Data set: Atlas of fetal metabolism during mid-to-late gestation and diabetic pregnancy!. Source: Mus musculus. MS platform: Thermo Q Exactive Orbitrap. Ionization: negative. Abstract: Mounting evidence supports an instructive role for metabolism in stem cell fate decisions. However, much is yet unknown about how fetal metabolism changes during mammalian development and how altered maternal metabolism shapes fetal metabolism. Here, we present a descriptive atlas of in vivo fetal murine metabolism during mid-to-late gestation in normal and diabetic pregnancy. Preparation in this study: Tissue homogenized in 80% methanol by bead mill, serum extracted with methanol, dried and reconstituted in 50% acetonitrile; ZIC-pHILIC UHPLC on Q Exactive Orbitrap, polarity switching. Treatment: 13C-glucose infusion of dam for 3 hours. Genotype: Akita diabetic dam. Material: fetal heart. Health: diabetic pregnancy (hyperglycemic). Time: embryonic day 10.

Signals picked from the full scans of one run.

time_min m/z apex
7.43 880.1491 1.1e5
7.43 440.0369 8.8e4
7.43 250.0198 7.3e4
7.43 370.1144 6.3e4
7.43 232.0820 6.1e4
7.43 896.0755 5.4e4
7.43 228.0805 5.3e4
7.43 309.0867 4.8e4
7.43 336.0977 4.6e4
7.43 249.0657 4.4e4
7.43 219.0867 4.1e4
7.43 116.9272 3.7e4
7.43 182.9464 3.4e4
7.43 757.1312 3.1e4
7.43 156.1017 2.9e4
7.43 123.0473 2.7e4
7.43 99.0437 2.7e4
7.48 874.0941 2.4e5
7.48 190.0135 2.0e5
7.48 163.9987 1.7e5
7.48 374.0360 1.4e5
7.48 146.0233 1.4e5
7.48 999.1084 1.1e5
7.48 125.8989 7.3e4
7.48 209.0083 6.6e4
7.48 185.0443 5.8e4
7.48 202.0712 4.9e4
7.48 127.8959 3.6e4
7.48 106.9794 3.3e4
7.48 773.0567 3.2e4
7.48 160.0603 2.9e4
7.48 648.0432 2.8e4
7.48 171.0189 2.6e4
7.48 121.0427 2.6e4
7.48 330.0761 2.6e4
7.48 254.2484 2.4e4
7.48 81.9514 2.2e4
7.48 662.0160 2.2e4
7.54 125.0030 3.0e5
7.54 288.0754 2.0e5
7.54 123.9990 1.6e5
7.54 646.0475 1.3e5
7.54 771.0620 1.1e5
7.54 215.0097 5.5e4
7.54 249.0348 5.4e4
7.54 248.9775 5.3e4
7.54 165.0096 5.3e4
7.54 197.9745 5.0e4
7.54 125.9863 4.8e4
7.54 249.0327 3.7e4
7.54 113.0594 3.3e4
7.54 161.0556 3.2e4
7.54 308.0833 3.1e4
7.54 710.1374 3.0e4
7.54 128.0062 2.9e4
7.54 522.0341 2.9e4
7.54 294.0955 2.5e4
7.54 835.1526 2.4e4
7.54 158.1257 2.1e4
7.54 304.9790 2.0e4
7.59 325.1245 3.1e5
7.59 127.0500 2.9e5
7.59 124.0158 2.3e5
7.59 170.0447 1.6e5
7.59 123.9953 1.6e5
7.59 124.0258 1.1e5
7.59 182.9876 1.0e5
7.59 162.9567 7.0e4
7.59 721.0987 6.6e4
7.59 110.0070 5.0e4
7.59 270.0651 4.8e4
7.59 523.0279 4.8e4
7.59 331.1446 4.1e4
7.59 125.0342 3.6e4
7.59 536.9989 3.3e4
7.59 182.9803 3.1e4
7.59 182.0085 2.3e4
7.65 540.0525 2.3e5
7.65 182.9352 1.3e5
7.65 164.9946 1.3e5
7.65 912.1298 1.1e5
7.65 145.0415 1.0e5
7.65 165.0254 9.8e4
7.65 257.1025 8.6e4
7.65 145.0547 7.7e4
7.65 73.5679 7.5e4
7.65 165.0124 7.4e4
7.65 165.0746 7.0e4
7.65 145.0558 6.2e4
7.65 596.0838 5.2e4
7.65 585.1236 5.0e4
7.65 207.9889 4.6e4
7.65 365.1356 4.1e4
7.65 846.1122 3.8e4
7.65 121.0394 3.8e4
7.65 291.1305 2.9e4
7.65 121.0138 2.8e4
7.65 188.1029 2.8e4
7.65 94.9690 2.7e4
7.65 125.0233 2.3e4
